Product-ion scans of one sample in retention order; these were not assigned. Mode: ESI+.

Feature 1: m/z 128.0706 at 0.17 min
ions = {55.0549: 45, 56.0501: 8, 57.0454: 26, 57.0706: 7, 58.0295: 7, 58.0658: 8, 67.0547: 7, 69.0341: 11, 69.0704: 34, 70.0657: 10, 71.0497: 12, 72.0449: 9, 72.0811: 6, 81.0705: 20, 82.0291: 6, 82.0655: 100, 83.0132: 9, 83.0496: 25, 83.0859: 25, 84.0448: 12, 84.0813: 6, 85.0652: 7, 86.0604: 20, 100.0760: 37, 110.0240: 11, 110.0602: 8, 111.0807: 17, 128.0706: 56}

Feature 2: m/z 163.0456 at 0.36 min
ions = {55.9351: 13, 71.9298: 6, 72.9376: 7, 84.9601: 29, 88.9687: 13, 90.9481: 9, 105.0337: 13, 105.9350: 18, 107.9507: 6, 113.0191: 13, 115.9538: 6, 116.9518: 14, 117.9597: 8, 118.9674: 13, 119.9753: 11, 122.0192: 23, 123.9454: 13, 128.9507: 100, 130.9664: 7, 132.0034: 16, 133.9644: 6, 134.9625: 6, 140.0296: 68, 141.0135: 7, 141.0248: 6, 146.9611: 41, 150.0140: 32, 163.0470: 38}

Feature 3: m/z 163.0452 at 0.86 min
ions = {80.9455: 12, 84.9601: 3, 98.9558: 5, 116.9663: 25, 139.9820: 100, 140.0296: 7, 140.9818: 6, 163.0470: 4}

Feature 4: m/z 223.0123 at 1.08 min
ions = {58.0666: 11, 73.0298: 5, 81.0712: 3, 84.9609: 3, 89.0611: 3, 91.0554: 3, 119.0492: 12, 135.0448: 3, 137.9640: 6, 138.0551: 4, 149.0234: 6, 153.9589: 6, 155.9745: 22, 156.9825: 8, 158.9697: 7, 159.9464: 3, 174.9931: 3, 176.9805: 78, 177.9564: 18, 178.1222: 12, 181.9855: 13, 182.9622: 5, 194.9915: 10, 199.9965: 100, 200.9180: 8, 200.9721: 24, 200.9977: 4, 204.9277: 6}

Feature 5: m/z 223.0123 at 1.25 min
ions = {58.0658: 12, 73.0289: 5, 84.9600: 4, 91.0545: 4, 93.0709: 3, 95.0864: 3, 119.0493: 12, 135.0446: 3, 137.9640: 7, 149.0230: 5, 153.9591: 4, 155.9745: 22, 156.9828: 8, 158.9696: 7, 159.9455: 5, 174.9956: 4, 176.9805: 78, 177.9563: 17, 178.1221: 11, 181.9858: 16, 182.9618: 4, 194.9914: 9, 199.9965: 100, 200.9184: 8, 200.9722: 24, 200.9970: 4, 204.9277: 4, 218.9294: 4}

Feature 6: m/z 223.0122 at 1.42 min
ions = {58.0664: 11, 73.0296: 4, 84.9608: 3, 89.0608: 3, 91.0543: 4, 93.0710: 3, 119.0492: 13, 135.0444: 3, 137.9641: 6, 138.0547: 3, 149.0231: 6, 153.9591: 5, 155.9744: 20, 156.9825: 7, 158.9697: 6, 159.9456: 4, 163.0388: 3, 176.9804: 80, 177.9563: 15, 178.1224: 11, 181.9856: 15, 182.9622: 4, 194.9914: 9, 199.9964: 100, 200.9184: 6, 200.9719: 25, 200.9967: 3, 204.9274: 5}

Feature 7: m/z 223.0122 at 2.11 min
ions = {58.0658: 11, 73.0290: 4, 81.0705: 2, 84.9601: 3, 91.0545: 4, 93.0704: 2, 119.0492: 10, 135.0439: 2, 137.9642: 5, 138.0549: 3, 149.0230: 5, 153.9587: 4, 155.9743: 15, 156.9827: 6, 158.9693: 7, 163.0389: 3, 163.0750: 2, 176.9803: 83, 177.9561: 13, 178.1222: 10, 181.9857: 14, 182.9615: 3, 194.9912: 8, 199.9963: 100, 200.9182: 6, 200.9722: 21, 200.9964: 3, 204.9281: 3}

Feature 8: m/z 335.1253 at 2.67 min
ions = {108.8513: 5, 218.2479: 5, 294.9005: 7, 312.9096: 7, 335.1231: 100}

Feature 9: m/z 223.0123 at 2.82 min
ions = {58.0658: 6, 73.0290: 3, 119.0493: 6, 137.9641: 3, 149.0232: 4, 153.9592: 2, 155.9746: 9, 156.9825: 4, 158.9696: 6, 163.0755: 3, 176.9804: 74, 177.9563: 8, 178.1226: 6, 181.9857: 14, 182.9619: 3, 194.9911: 9, 199.9964: 100, 200.9188: 3, 200.9724: 12, 200.9972: 3}

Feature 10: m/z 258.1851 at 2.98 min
ions = {84.9599: 3, 140.0683: 6, 201.1267: 4, 206.9354: 9, 234.9304: 9, 234.9514: 100, 235.9497: 7, 240.0969: 3, 252.9418: 2, 252.9631: 3, 258.1848: 88}

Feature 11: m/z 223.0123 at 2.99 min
ions = {58.0658: 7, 91.0545: 2, 119.0492: 7, 137.9640: 3, 149.0233: 4, 153.9588: 2, 155.9745: 9, 156.9826: 5, 158.9697: 7, 159.9454: 2, 163.0385: 2, 176.9804: 75, 177.9561: 6, 178.1226: 6, 181.9856: 13, 194.9911: 9, 199.9964: 100, 200.9190: 3, 200.9722: 11, 200.9964: 3, 223.0124: 3}

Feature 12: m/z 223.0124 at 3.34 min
ions = {58.0659: 5, 91.0545: 2, 119.0491: 7, 137.9641: 2, 149.0232: 3, 153.9589: 2, 155.9743: 9, 156.9825: 4, 158.9693: 6, 176.9803: 74, 177.9559: 7, 178.1223: 5, 181.9856: 14, 194.9911: 7, 199.9963: 100, 200.9721: 11, 200.9968: 3, 223.0131: 3}

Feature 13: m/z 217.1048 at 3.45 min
ions = {55.0548: 2, 80.9484: 2, 83.0494: 2, 84.9600: 2, 101.0600: 3, 111.0443: 6, 128.9509: 5, 129.0544: 2, 146.9610: 2, 155.0700: 10, 157.0259: 8, 173.0806: 10, 175.9367: 2, 176.9326: 13, 176.9717: 11, 177.0066: 2, 193.9470: 11, 194.9433: 81, 194.9817: 3, 199.9485: 3, 199.9964: 3, 200.1277: 11, 206.9360: 2, 212.9537: 4, 217.1045: 100}

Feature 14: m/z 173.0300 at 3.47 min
ions = {86.0968: 3, 90.9035: 3, 99.0035: 6, 104.0088: 2, 109.1014: 2, 122.0193: 46, 128.1069: 2, 130.9663: 5, 131.9298: 7, 132.0035: 30, 145.0350: 3, 148.9769: 6, 149.9403: 13, 149.9809: 2, 150.0140: 100, 151.0177: 2, 173.0300: 9}

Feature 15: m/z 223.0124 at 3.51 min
ions = {58.0658: 5, 69.9679: 2, 89.0600: 2, 91.0543: 2, 119.0492: 6, 137.9639: 3, 149.0228: 2, 153.9594: 2, 155.9743: 9, 156.9827: 3, 158.9696: 5, 176.9804: 71, 177.9564: 8, 177.9795: 2, 178.1224: 5, 181.9856: 13, 194.9910: 8, 199.9963: 100, 200.9722: 10, 200.9946: 3, 223.0123: 3}

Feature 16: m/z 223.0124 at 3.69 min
ions = {58.0658: 6, 73.0289: 2, 91.0547: 2, 119.0494: 7, 137.9639: 2, 149.0230: 2, 153.9585: 2, 155.9745: 8, 156.9828: 3, 158.9697: 6, 176.9804: 75, 177.9562: 6, 178.1219: 5, 181.9857: 14, 182.9617: 2, 194.9909: 9, 199.9964: 100, 200.9187: 2, 200.9721: 10, 200.9945: 4, 223.0126: 4}

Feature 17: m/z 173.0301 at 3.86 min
ions = {86.0968: 4, 90.9035: 2, 99.0036: 7, 104.0087: 3, 122.0193: 50, 128.1068: 2, 130.9663: 4, 131.9297: 5, 132.0035: 31, 145.0351: 4, 148.9769: 5, 149.9403: 10, 150.0140: 100, 151.0180: 2, 173.0300: 11}

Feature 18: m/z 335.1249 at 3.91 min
ions = {79.1004: 24, 81.0705: 28, 90.9770: 25, 98.9224: 23, 115.9292: 25, 135.0196: 22, 215.1279: 27, 312.9110: 100}

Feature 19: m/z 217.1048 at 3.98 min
ions = {69.0704: 1, 72.0813: 1, 80.9482: 3, 101.0600: 2, 111.0443: 7, 128.9509: 3, 129.0548: 2, 129.0699: 2, 149.0120: 2, 155.0701: 9, 157.0259: 8, 158.0291: 1, 173.0807: 9, 176.9326: 7, 176.9716: 11, 177.0066: 1, 193.9477: 5, 194.9433: 44, 194.9821: 2, 199.9962: 3, 200.1279: 9, 212.9538: 1, 217.1045: 100}

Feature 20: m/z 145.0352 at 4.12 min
ions = {71.0497: 2, 84.9601: 4, 97.0080: 4, 98.0603: 3, 98.0967: 3, 99.0444: 7, 104.0088: 4, 118.0653: 4, 121.9663: 10, 122.0193: 100, 140.0297: 5, 145.0351: 10}

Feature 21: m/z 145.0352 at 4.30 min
ions = {84.9601: 5, 97.0079: 4, 98.0604: 3, 98.0968: 3, 99.0444: 6, 104.0088: 5, 118.0652: 4, 121.9662: 11, 122.0193: 100, 140.0296: 5, 145.0351: 12}

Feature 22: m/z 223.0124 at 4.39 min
ions = {58.0658: 5, 81.0705: 2, 95.0861: 2, 119.0493: 6, 137.9639: 2, 149.0238: 3, 153.9588: 2, 155.9747: 8, 156.9830: 3, 158.9697: 6, 176.9805: 66, 177.9564: 6, 178.1224: 5, 181.9859: 14, 182.9617: 2, 194.9910: 8, 199.9965: 100, 200.9724: 11, 200.9964: 3, 223.0125: 5}

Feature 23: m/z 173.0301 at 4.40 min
ions = {86.0969: 3, 99.0035: 7, 104.0089: 3, 122.0194: 49, 130.9664: 2, 131.9298: 4, 132.0036: 33, 145.0352: 5, 148.9769: 3, 149.9404: 7, 150.0141: 100, 151.0177: 2, 173.0301: 13}

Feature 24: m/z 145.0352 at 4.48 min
ions = {84.9601: 4, 97.0080: 3, 98.0604: 3, 98.0968: 4, 99.0444: 7, 104.0089: 6, 118.0654: 4, 121.9663: 11, 122.0193: 100, 140.0297: 6, 145.0352: 13}

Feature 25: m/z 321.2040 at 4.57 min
ions = {216.0906: 3, 228.8639: 4, 228.9141: 4, 256.9074: 5, 272.3413: 3, 303.1964: 4, 321.2036: 100}

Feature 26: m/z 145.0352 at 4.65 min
ions = {62.9297: 2, 84.9601: 4, 97.0080: 4, 98.0604: 3, 98.0968: 4, 99.0444: 7, 103.9558: 3, 104.0089: 5, 118.0653: 4, 121.9662: 13, 122.0193: 100, 140.0296: 6, 145.0352: 14}

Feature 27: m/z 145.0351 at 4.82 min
ions = {62.9297: 2, 84.9601: 4, 97.0079: 4, 98.0604: 3, 98.0967: 4, 99.0443: 7, 103.9557: 2, 104.0088: 5, 118.0652: 4, 121.9662: 16, 122.0193: 100, 140.0297: 7, 145.0352: 15}

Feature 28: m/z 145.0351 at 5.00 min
ions = {62.9297: 3, 84.9601: 4, 97.0080: 4, 98.0604: 3, 98.0968: 4, 99.0444: 6, 103.9558: 2, 104.0088: 5, 118.0652: 4, 121.9662: 17, 122.0193: 100, 140.0296: 7, 145.0351: 16}

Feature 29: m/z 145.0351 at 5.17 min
ions = {62.9297: 3, 84.9602: 4, 97.0080: 3, 98.0603: 4, 98.0967: 4, 99.0443: 7, 103.9556: 3, 104.0088: 5, 118.0652: 4, 121.9662: 19, 122.0193: 100, 140.0296: 7, 145.0351: 17}

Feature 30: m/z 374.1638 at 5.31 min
ions = {105.0283: 6, 159.0442: 5, 221.0110: 5, 239.0229: 36, 249.2964: 5, 257.0328: 27, 291.1271: 8, 295.0840: 49, 307.1575: 37, 313.0956: 35, 321.1365: 35, 333.1353: 9, 339.1464: 12, 351.1476: 100, 352.1510: 7, 369.1570: 48, 374.1631: 25}

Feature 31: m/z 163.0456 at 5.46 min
ions = {80.9455: 11, 98.9557: 4, 100.0247: 5, 105.0337: 8, 116.9663: 21, 122.0191: 6, 138.0341: 3, 139.9820: 100, 140.0297: 75, 140.9819: 6, 141.0245: 4, 145.0647: 2, 163.0459: 68}

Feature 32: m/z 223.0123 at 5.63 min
ions = {58.0658: 9, 81.0702: 4, 91.0543: 4, 93.0702: 3, 95.0858: 4, 107.0858: 3, 119.0491: 10, 121.1013: 3, 137.9639: 5, 141.9586: 3, 149.0232: 15, 153.9592: 5, 155.9744: 18, 156.9822: 8, 158.9700: 6, 159.9458: 4, 163.0386: 3, 176.9804: 69, 177.9562: 13, 178.1221: 7, 178.9904: 3, 181.9857: 15, 182.9612: 5, 194.9911: 7, 199.9964: 100, 200.9722: 26, 200.9974: 4, 223.0123: 8}

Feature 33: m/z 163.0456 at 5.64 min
ions = {80.9455: 10, 98.9559: 4, 100.0246: 5, 105.0338: 10, 107.0856: 2, 113.9640: 2, 116.9663: 22, 122.0191: 5, 138.0343: 4, 139.9821: 100, 140.0297: 76, 140.9819: 5, 141.0241: 3, 145.0647: 3, 163.0459: 64}

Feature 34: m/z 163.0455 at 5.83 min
ions = {80.9455: 10, 84.9598: 2, 98.9558: 4, 100.0246: 6, 105.0337: 10, 107.0858: 2, 113.9636: 2, 116.9663: 20, 122.0190: 6, 138.0341: 3, 139.9820: 100, 140.0297: 71, 140.9818: 5, 141.0242: 4, 145.0648: 3, 163.0459: 64}

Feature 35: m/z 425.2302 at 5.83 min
ions = {77.9179: 1, 78.0949: 1, 80.9479: 3, 89.0600: 2, 90.9768: 11, 96.1131: 2, 215.0884: 4, 220.9352: 12, 223.2505: 2, 288.9223: 7, 333.3499: 2, 425.2280: 100}

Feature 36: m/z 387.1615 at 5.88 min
ions = {56.9655: 5, 89.0602: 4, 134.1283: 3, 136.9216: 16, 154.9316: 49, 172.9426: 89, 190.9534: 34, 195.9587: 11, 213.9694: 6, 243.1628: 3, 262.2671: 2, 305.1092: 4, 323.1191: 61, 324.1270: 4, 341.1299: 100, 342.1311: 5, 346.1358: 16, 346.9010: 3, 359.1414: 4, 364.1469: 18, 387.1635: 4}

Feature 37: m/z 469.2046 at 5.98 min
ions = {69.0710: 3, 132.9154: 2, 160.0054: 3, 270.7332: 3, 306.0490: 3, 411.3201: 3, 469.2040: 100}

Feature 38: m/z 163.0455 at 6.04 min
ions = {80.9455: 12, 98.9558: 5, 100.0246: 7, 105.0338: 12, 107.0856: 4, 113.9637: 4, 116.9663: 21, 117.0697: 3, 121.1013: 2, 121.9574: 3, 122.0192: 7, 123.0408: 2, 136.0756: 3, 138.0341: 5, 139.9820: 100, 140.0297: 81, 140.9820: 5, 141.0246: 3, 145.0645: 3, 163.0459: 71}

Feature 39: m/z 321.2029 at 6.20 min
ions = {57.0706: 5, 71.0862: 5, 80.9484: 6, 89.0601: 8, 193.0983: 4, 217.8794: 5, 303.1408: 8, 303.2312: 6, 321.2034: 100}

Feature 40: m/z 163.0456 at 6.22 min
ions = {80.9455: 8, 82.0137: 2, 93.0698: 2, 98.9558: 5, 100.0246: 7, 105.0337: 16, 105.0696: 3, 107.0854: 3, 113.9640: 4, 116.9662: 18, 118.0346: 2, 121.1011: 2, 121.9573: 3, 122.0190: 5, 136.0757: 2, 138.0346: 4, 139.9820: 100, 140.0296: 69, 140.9819: 5, 141.0244: 4, 145.0649: 5, 163.0461: 66}

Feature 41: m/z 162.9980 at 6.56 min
ions = {80.9455: 11, 84.9603: 3, 91.0548: 3, 93.0702: 3, 98.9562: 4, 100.0245: 10, 105.0338: 33, 105.0703: 4, 107.0857: 5, 113.9640: 7, 116.9663: 17, 117.0702: 3, 118.0656: 3, 121.1018: 3, 121.9575: 4, 122.0196: 4, 138.0342: 3, 138.9862: 4, 139.9820: 100, 140.0296: 74, 140.9827: 5, 145.0650: 4}

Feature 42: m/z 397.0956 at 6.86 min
ions = {91.0546: 100, 92.0578: 4, 131.0377: 4, 149.0483: 4, 197.0120: 5, 235.0638: 9, 253.0742: 40, 261.0435: 4, 271.0846: 11, 276.0899: 7, 279.0535: 31, 297.0640: 34, 302.0698: 13, 313.0378: 3, 320.0796: 6, 379.3145: 3, 397.0950: 19}

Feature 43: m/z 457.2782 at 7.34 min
ions = {65.9773: 3, 80.9482: 16, 115.0917: 3, 457.2772: 100}

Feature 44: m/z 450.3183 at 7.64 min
ions = {69.9874: 5, 80.9482: 1, 83.0860: 1, 301.2766: 1, 314.9103: 1, 358.3079: 4, 360.3231: 45, 361.3258: 5, 404.3100: 1, 450.3183: 100}

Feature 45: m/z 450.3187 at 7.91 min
ions = {70.9759: 10, 80.9484: 5, 81.9306: 5, 137.1792: 5, 184.8896: 5, 189.7990: 5, 360.3228: 47, 377.8587: 6, 450.3195: 100}

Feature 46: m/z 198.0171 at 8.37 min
ions = {55.0550: 2, 57.0705: 4, 69.0703: 3, 74.0968: 3, 81.0702: 3, 83.0859: 4, 91.0546: 100, 93.0700: 3, 95.0857: 4, 97.1013: 2, 106.0651: 3, 107.0856: 3, 109.1013: 2, 111.0804: 2, 115.9641: 26, 125.0233: 3, 125.0594: 3, 125.9638: 3, 133.9748: 7, 135.1166: 3, 139.0390: 4, 139.0751: 2, 142.0499: 4, 153.0908: 10, 156.9907: 8, 180.1015: 3, 181.0852: 4, 181.1007: 6}

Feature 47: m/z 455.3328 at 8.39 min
ions = {57.0706: 2, 69.0703: 2, 80.9482: 4, 85.1013: 2, 90.9767: 3, 111.0438: 1, 111.9609: 1, 115.9639: 2, 133.0853: 1, 144.0580: 1, 186.8847: 1, 239.9989: 2, 247.7773: 1, 388.6513: 2, 455.3334: 100}

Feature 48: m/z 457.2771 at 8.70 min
ions = {56.9329: 2, 57.0705: 2, 80.9481: 2, 115.9640: 31, 133.9746: 4, 156.9899: 7, 184.8884: 10, 252.8754: 7, 311.2902: 2, 327.2817: 2, 393.7303: 2, 410.7351: 2, 457.2771: 100}

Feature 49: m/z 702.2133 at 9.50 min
ions = {73.0473: 49, 91.0577: 89, 114.0735: 25, 149.0447: 14, 167.0552: 24, 223.0632: 52, 224.0643: 4, 225.0427: 33, 239.0937: 5, 268.9783: 8, 281.0507: 10, 285.0092: 70, 286.0096: 8, 297.0820: 11, 299.0612: 72, 300.0612: 8, 324.9862: 4, 341.0159: 11, 355.0692: 100, 356.0685: 15, 359.0278: 67, 360.0291: 9, 371.1005: 34, 372.1012: 5, 373.0803: 8, 429.0883: 31, 430.0892: 7, 445.1203: 7}

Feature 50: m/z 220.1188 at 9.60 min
ions = {59.0611: 22, 70.0657: 23, 83.0606: 20, 85.0765: 24, 95.0606: 27, 97.0764: 28, 98.0717: 27, 109.0761: 31, 110.0715: 56, 111.0919: 38, 112.0873: 59, 113.0599: 21, 122.0715: 28, 124.0867: 22, 136.0867: 84, 137.0820: 95, 137.1067: 23, 138.1024: 41, 151.0977: 31, 161.0819: 43, 162.1023: 26, 177.1132: 59, 178.1086: 96, 179.0925: 100, 179.1278: 29, 202.1093: 26, 203.1273: 20, 220.1156: 54}

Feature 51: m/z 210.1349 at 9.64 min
ions = {56.0501: 48, 59.0611: 60, 70.0657: 58, 83.0607: 43, 85.0765: 55, 95.0859: 51, 97.0764: 64, 98.0713: 44, 109.0762: 56, 110.0715: 82, 111.0553: 40, 111.0918: 75, 112.0872: 53, 113.1072: 43, 122.0712: 45, 124.0868: 100, 126.1026: 43, 138.1024: 44, 150.1022: 73, 151.0976: 50, 152.1180: 75, 163.0976: 72, 164.0821: 46, 165.1133: 55, 167.0929: 38, 167.1280: 41, 193.1443: 52, 210.1332: 57}

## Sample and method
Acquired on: Q Exactive
Preparation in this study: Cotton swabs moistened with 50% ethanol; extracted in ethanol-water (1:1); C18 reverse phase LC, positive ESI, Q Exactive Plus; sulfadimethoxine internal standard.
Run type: standard
Method: C18 positive ESI Q Exactive Plus
Data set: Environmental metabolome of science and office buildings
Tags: built environment
Accession: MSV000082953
